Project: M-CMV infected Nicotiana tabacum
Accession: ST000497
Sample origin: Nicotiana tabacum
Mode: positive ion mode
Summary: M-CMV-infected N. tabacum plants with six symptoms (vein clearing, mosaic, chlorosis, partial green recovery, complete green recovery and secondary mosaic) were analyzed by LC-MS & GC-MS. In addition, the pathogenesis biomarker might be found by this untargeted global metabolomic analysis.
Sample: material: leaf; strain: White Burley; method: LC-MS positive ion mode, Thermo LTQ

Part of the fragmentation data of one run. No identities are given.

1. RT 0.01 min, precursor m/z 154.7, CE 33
Major, 50-100%:
135.8, 136.9
Moderate, 15-50%:
108.9
Minor, 0-15%:
109.9, 122.0, 123.0, 126.0, 127.0, 138.0, 155.1

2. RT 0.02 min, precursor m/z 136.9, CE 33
Major, 50-100%:
118.7
Minor, 0-15%:
136.9

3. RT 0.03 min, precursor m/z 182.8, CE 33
Major, 50-100%:
134.0, 135.0
Moderate, 15-50%:
136.0, 163.9, 165.0
Minor, 0-15%:
104.9, 132.9, 136.9, 150.0, 151.0, 154.0, 155.1, 163.1, 165.9

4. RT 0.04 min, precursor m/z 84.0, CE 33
Major, 50-100%:
83.9

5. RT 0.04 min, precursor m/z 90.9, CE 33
Major, 50-100%:
91.0
Minor, 0-15%:
62.0, 72.9, 73.9

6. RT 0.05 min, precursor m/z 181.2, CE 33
Major, 50-100%:
133.0, 134.0
Moderate, 15-50%:
135.0, 163.0
Minor, 0-15%:
132.0, 162.0, 164.1

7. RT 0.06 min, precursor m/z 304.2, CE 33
Major, 50-100%:
286.9
Moderate, 15-50%:
199.1
Minor, 0-15%:
285.5, 286.1

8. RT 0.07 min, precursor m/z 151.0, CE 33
Major, 50-100%:
123.0, 132.9
Moderate, 15-50%:
131.9, 151.1
Minor, 0-15%:
88.9, 104.9, 107.1, 109.1, 122.1, 124.0, 131.1, 134.0

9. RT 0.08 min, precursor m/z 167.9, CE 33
Major, 50-100%:
150.0, 151.0
Moderate, 15-50%:
83.8, 120.9, 122.1, 140.0, 149.0
Minor, 0-15%:
84.8, 123.0, 134.8, 135.9, 138.9

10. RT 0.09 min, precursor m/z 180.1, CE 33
Major, 50-100%:
133.0, 134.0, 163.0
Moderate, 15-50%:
135.0, 161.9
Minor, 0-15%:
122.9, 132.0, 146.9, 151.0, 152.1, 161.0, 179.9

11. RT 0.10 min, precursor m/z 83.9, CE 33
Major, 50-100%:
83.8

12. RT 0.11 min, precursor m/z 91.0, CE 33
Major, 50-100%:
90.9
Moderate, 15-50%:
72.9
Minor, 0-15%:
73.9

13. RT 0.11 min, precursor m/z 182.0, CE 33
Major, 50-100%:
134.0
Moderate, 15-50%:
132.9, 135.0, 163.8
Minor, 0-15%:
135.9, 162.0, 162.9

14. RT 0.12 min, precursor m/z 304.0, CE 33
Major, 50-100%:
287.0
Moderate, 15-50%:
199.1, 286.4

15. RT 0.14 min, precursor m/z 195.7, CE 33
Major, 50-100%:
163.0, 177.1
Moderate, 15-50%:
164.0, 178.0
Minor, 0-15%:
89.0, 133.0, 134.1, 135.1, 149.1, 150.1, 151.0, 151.9, 167.2, 168.0, 179.0

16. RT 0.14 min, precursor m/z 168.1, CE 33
Major, 50-100%:
149.9, 151.0
Moderate, 15-50%:
83.9, 120.9, 140.1, 149.0
Minor, 0-15%:
84.9, 121.9, 123.1, 134.8, 139.0

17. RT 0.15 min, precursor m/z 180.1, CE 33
Major, 50-100%:
133.0, 134.1, 163.0
Moderate, 15-50%:
135.0, 162.0
Minor, 0-15%:
122.9, 131.9, 146.9, 151.0, 152.1, 160.9, 180.1

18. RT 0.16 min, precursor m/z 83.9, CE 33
Major, 50-100%:
84.0

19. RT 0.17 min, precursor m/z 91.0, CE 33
Major, 50-100%:
90.8
Minor, 0-15%:
61.9, 72.9, 74.0

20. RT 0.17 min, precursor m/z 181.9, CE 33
Major, 50-100%:
134.0
Moderate, 15-50%:
132.9, 135.0, 163.8
Minor, 0-15%:
135.9, 162.0, 163.1

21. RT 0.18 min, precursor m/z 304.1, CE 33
Major, 50-100%:
286.8
Moderate, 15-50%:
199.1

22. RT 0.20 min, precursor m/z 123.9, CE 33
Major, 50-100%:
106.9, 123.9
Minor, 0-15%:
67.9, 78.8, 95.0, 106.1

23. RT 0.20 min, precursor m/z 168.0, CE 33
Major, 50-100%:
149.9
Moderate, 15-50%:
83.9, 121.0, 149.0, 151.1
Minor, 0-15%:
85.0, 122.0, 123.0, 134.8, 138.9, 140.0

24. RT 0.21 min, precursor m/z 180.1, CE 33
Major, 50-100%:
133.0, 134.0, 163.1
Moderate, 15-50%:
135.2, 161.1, 162.1
Minor, 0-15%:
123.1, 132.1, 146.8, 150.9, 152.0, 180.1

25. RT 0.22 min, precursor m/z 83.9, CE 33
Major, 50-100%:
84.1
Minor, 0-15%:
83.4

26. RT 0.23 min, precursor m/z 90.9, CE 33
Major, 50-100%:
90.8
Minor, 0-15%:
61.9, 72.9, 73.9

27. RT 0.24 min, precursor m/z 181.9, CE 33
Major, 50-100%:
134.0
Moderate, 15-50%:
132.9, 135.0, 163.9
Minor, 0-15%:
135.9, 163.1, 165.0

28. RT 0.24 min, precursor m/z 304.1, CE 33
Major, 50-100%:
286.9
Moderate, 15-50%:
199.1, 286.3

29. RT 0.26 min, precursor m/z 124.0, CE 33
Major, 50-100%:
107.0, 123.9
Minor, 0-15%:
67.8, 106.0

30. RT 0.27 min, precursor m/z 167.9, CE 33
Major, 50-100%:
150.0
Moderate, 15-50%:
83.8, 121.0, 140.0, 149.0, 151.0
Minor, 0-15%:
84.9, 122.0, 123.0, 135.0, 138.9, 148.3, 168.0
